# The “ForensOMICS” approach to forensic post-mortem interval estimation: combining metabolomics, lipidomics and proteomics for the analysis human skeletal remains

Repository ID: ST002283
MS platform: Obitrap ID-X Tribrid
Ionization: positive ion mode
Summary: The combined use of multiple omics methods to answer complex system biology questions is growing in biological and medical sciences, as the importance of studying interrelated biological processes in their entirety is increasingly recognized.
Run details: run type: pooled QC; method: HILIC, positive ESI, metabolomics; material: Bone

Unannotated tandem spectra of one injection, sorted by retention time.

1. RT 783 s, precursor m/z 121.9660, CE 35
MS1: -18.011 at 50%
strong (>30%): 118.9717 106.0688 105.1217 105.0694 94.0648 93.9327 93.0570 80.0492 79.0412 75.0645 62.9288

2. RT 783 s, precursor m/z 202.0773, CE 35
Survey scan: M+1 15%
strong (>30%): 202.0772
medium (5-30%): 173.4612
weak (<5%): 161.3515 112.1958 102.8271 90.0002 77.5237 71.2477 68.4125

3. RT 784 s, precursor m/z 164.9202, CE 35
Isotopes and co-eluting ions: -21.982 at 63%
strong (>30%): 147.3890 147.3792 147.3697 147.3599 147.3511 147.3420 101.7264 96.0881 72.0989 70.2627 64.0192 61.6795 59.2691

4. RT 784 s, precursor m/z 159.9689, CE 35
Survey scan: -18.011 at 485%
strong (>30%): 158.1105 140.8533 117.9955 113.8640 96.9851 93.0364 92.0524 63.9149

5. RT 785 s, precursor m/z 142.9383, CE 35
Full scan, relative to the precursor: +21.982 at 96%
strong (>30%): 130.3855 116.4058 91.7834 71.8598 71.1483 62.4106 61.5532 53.3189 53.2342

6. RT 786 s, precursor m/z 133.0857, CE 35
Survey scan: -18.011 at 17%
strong (>30%): 130.0127 81.1103 72.0805

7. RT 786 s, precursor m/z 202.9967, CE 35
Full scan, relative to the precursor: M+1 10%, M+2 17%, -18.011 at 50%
strong (>30%): 179.9807 100.0240
medium (5-30%): 197.9913 156.9174 108.0117 102.9100 60.9551

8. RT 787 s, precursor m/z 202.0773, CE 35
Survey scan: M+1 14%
strong (>30%): 202.0771
medium (5-30%): 102.0910
weak (<5%): 66.9296 57.9056

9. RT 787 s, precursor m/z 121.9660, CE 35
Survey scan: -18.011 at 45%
strong (>30%): 94.0647 93.0568 80.0493 63.0513

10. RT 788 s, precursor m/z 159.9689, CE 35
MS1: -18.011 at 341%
strong (>30%): 105.9334 93.0363 92.0523 74.9608

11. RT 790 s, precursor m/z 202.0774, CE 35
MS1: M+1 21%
strong (>30%): 202.0773
weak (<5%): 140.0880 94.9052 71.9386

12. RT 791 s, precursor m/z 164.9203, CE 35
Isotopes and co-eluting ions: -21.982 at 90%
strong (>30%): 109.0633

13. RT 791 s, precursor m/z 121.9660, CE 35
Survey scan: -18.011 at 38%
strong (>30%): 102.8950 94.0649 93.0571 80.0491 73.0407

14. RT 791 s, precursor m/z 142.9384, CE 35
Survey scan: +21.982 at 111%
strong (>30%): 122.5583 113.0995 93.3999 72.1192 66.5665 58.2676 56.1285

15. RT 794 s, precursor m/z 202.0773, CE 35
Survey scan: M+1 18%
strong (>30%): 202.0772
weak (<5%): 124.1679 111.1215 102.0912 100.9243

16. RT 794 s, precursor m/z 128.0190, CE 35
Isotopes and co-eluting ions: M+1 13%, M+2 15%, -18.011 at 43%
strong (>30%): 88.0928 86.0599 82.0647

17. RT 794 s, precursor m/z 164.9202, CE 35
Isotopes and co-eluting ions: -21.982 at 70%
strong (>30%): 164.9206 134.0726 112.1085 107.0907 83.0125

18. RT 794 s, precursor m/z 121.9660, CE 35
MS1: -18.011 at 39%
strong (>30%): 94.0647 93.0571 80.0493

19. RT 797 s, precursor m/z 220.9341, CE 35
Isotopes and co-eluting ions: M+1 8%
strong (>30%): 173.4625 173.4550 155.7258 147.3758 147.3687 147.3612 147.3540 147.3472 147.3399 135.5954 126.3759 111.0473 104.7735 100.0753 92.3042 90.9763 61.4117 61.4080 58.5327

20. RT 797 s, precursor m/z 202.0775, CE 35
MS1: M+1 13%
strong (>30%): 202.0772
medium (5-30%): 102.0910
weak (<5%): 83.9246 61.9469

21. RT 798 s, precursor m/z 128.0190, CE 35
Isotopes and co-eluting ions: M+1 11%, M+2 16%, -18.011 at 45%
strong (>30%): 86.0597 72.9450

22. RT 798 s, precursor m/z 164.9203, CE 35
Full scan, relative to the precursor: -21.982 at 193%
strong (>30%): 152.4846 108.1705 99.1762 95.9610 71.1802 69.1511 66.6459 64.1340

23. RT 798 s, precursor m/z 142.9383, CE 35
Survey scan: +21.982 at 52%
strong (>30%): 82.0349 78.9298 70.0649 64.0412

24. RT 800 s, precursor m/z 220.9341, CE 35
strong (>30%): 174.1236 133.8746 97.9821 90.9763 87.0440 85.9374 53.0789

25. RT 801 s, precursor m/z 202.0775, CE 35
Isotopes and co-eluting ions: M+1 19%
strong (>30%): 202.0772
weak (<5%): 157.0300 113.9164 102.0911 95.0315

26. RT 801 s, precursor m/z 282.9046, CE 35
strong (>30%): 173.4577 147.3644 147.3562 89.0593
medium (5-30%): 239.1633 211.3350 194.5217 154.7146 147.3732 147.3373 147.3288 146.3861 140.5206 133.0857 89.4593 83.3743 80.7990 77.4083 73.4805

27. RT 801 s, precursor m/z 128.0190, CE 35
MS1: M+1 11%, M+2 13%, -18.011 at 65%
strong (>30%): 96.0755 86.0598 58.9086 55.0539

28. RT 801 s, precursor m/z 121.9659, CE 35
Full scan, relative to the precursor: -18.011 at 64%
strong (>30%): 94.0648 93.0569 80.0492 64.0057 62.0147 50.9973

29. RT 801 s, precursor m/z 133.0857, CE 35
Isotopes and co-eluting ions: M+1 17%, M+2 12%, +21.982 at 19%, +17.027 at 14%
strong (>30%): 124.9311 99.0522 72.0805

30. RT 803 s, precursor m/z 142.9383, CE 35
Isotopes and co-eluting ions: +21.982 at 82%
strong (>30%): 131.6611 69.1914 66.6859 62.7815 60.2614 59.9532 54.7066

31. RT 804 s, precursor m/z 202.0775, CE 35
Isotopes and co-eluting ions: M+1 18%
strong (>30%): 202.0773
weak (<5%): 102.9788 81.9484 55.0211

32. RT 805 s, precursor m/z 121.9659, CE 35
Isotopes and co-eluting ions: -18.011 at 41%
strong (>30%): 118.1044 106.1209 94.0649 93.0571 85.9434 83.9659 80.0491 71.0106

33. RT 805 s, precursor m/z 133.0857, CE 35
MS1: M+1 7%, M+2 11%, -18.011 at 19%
strong (>30%): 89.1176 72.0805 70.9000

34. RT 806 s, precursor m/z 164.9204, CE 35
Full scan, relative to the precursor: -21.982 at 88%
strong (>30%): 147.3806 147.3737 147.3664 147.3593 147.3518 147.3448 130.2422 111.1984 95.2387 91.0544 81.6253 80.7519 64.4738

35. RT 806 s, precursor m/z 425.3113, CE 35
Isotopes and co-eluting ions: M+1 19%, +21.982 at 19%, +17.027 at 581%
strong (>30%): 236.8241 183.0824 131.9156 119.0386 111.8706

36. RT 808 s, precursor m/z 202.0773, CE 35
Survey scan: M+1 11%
strong (>30%): 202.0773
medium (5-30%): 102.0909
weak (<5%): 79.9156

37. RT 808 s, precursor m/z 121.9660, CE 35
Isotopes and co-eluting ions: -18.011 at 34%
strong (>30%): 103.9945 94.0648 93.0570 80.0494

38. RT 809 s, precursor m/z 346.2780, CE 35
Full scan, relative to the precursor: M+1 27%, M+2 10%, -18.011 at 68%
strong (>30%): 304.2295 117.0726 93.0362 75.0257
medium (5-30%): 77.9417 61.9585

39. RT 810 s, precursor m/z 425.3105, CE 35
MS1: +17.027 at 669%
strong (>30%): 412.9737 341.7665 176.9706 142.9017 89.9494 79.0213

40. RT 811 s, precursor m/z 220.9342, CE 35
strong (>30%): 118.9893 96.0921 90.9763 89.0630 79.0318

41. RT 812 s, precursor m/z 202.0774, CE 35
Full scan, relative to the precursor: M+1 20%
strong (>30%): 202.0773
medium (5-30%): 102.0911
weak (<5%): 182.2087 149.8238 137.1550 119.8870

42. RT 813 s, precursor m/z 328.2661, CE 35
strong (>30%): 117.0726 98.9837 93.0364 89.0592 75.0259
medium (5-30%): 129.9671 121.0139 112.0351 110.8759 104.0992

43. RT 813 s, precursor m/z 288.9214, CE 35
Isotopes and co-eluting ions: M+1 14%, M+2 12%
strong (>30%): 237.9077 220.9332 171.1375 168.7906 109.9496 90.9763 57.0696

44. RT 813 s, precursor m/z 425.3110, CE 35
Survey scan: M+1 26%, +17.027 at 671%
strong (>30%): 173.4645 173.4548
medium (5-30%): 279.5718 193.3677 177.3158 159.8914 150.2780 131.4876 126.1316 117.3432 97.7563 90.7447 82.6179 82.6088 66.8704

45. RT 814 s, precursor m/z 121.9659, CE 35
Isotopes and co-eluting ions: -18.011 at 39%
strong (>30%): 94.0650 93.0570 82.0205 80.0492

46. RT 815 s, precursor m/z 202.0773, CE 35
strong (>30%): 202.0773
weak (<5%): 179.0917 165.9004

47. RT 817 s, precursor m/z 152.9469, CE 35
strong (>30%): 130.0167 119.9603 108.0440 107.0005 102.0217 88.9898

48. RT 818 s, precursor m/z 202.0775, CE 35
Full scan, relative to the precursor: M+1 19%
strong (>30%): 202.0773
weak (<5%): 158.1463 147.9890 71.9449

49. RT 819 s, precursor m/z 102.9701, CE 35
strong (>30%): 86.0597
medium (5-30%): 89.2972 85.3633 84.9138 75.1128 72.4093 58.4395 57.1801 56.9646

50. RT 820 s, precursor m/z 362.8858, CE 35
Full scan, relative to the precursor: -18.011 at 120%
strong (>30%): 173.4610
medium (5-30%): 238.1628 217.2951 201.7826 172.9735 103.6967 97.5709 94.4223 89.2419 78.5603 67.8489 65.5699

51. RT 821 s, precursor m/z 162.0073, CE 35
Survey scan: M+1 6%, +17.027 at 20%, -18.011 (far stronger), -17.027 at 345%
strong (>30%): 138.9923 127.0691 85.9031 65.0714

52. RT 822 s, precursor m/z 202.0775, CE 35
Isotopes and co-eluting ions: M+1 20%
strong (>30%): 202.0773
weak (<5%): 180.0640 165.0349 58.8935

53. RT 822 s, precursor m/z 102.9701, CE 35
strong (>30%): 86.0597
medium (5-30%): 97.9002 89.9066 53.9680 52.0339

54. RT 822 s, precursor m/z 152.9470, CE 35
strong (>30%): 130.0165 126.0542 107.0002 102.0219 75.0204
medium (5-30%): 51.9691

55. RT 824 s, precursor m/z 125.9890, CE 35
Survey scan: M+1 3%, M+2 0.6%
strong (>30%): 84.9595
medium (5-30%): 120.9805 102.9700 56.9646

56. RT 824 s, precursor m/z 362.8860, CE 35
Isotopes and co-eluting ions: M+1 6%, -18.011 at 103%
strong (>30%): 181.0416 145.8128 93.0539 78.0093

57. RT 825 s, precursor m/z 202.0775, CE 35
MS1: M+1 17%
strong (>30%): 202.0773
medium (5-30%): 173.4576 147.3570 147.3478
weak (<5%): 177.4582 176.8382 173.4647 147.3766 147.3659 147.3375 147.3299 141.5233 126.3211 124.6849 112.2117 99.4244 65.2620

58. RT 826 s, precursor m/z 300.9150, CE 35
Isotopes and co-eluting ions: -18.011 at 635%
strong (>30%): 236.9209 193.1812 134.0890 133.0859 115.9896 89.0595 59.0675

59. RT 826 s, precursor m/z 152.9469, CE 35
strong (>30%): 147.8714 130.0165 107.0003 102.0217

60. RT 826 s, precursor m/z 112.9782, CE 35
strong (>30%): 75.1049 69.0445

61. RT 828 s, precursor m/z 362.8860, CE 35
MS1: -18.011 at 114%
strong (>30%): 360.1361 279.0672 252.3091 219.8470 107.9501 96.9795 94.8909

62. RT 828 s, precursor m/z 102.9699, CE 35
strong (>30%): 86.0597
medium (5-30%): 101.0078 53.1451

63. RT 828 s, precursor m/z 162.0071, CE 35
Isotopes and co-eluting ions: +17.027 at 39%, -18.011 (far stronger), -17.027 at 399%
strong (>30%): 153.5523 147.3866 147.3792 147.3705 147.3613 147.3518 147.3432 147.3350 138.9922 115.4877 104.3186 97.6864 83.9087 69.1854 64.4609 60.9356 60.4659 59.2726
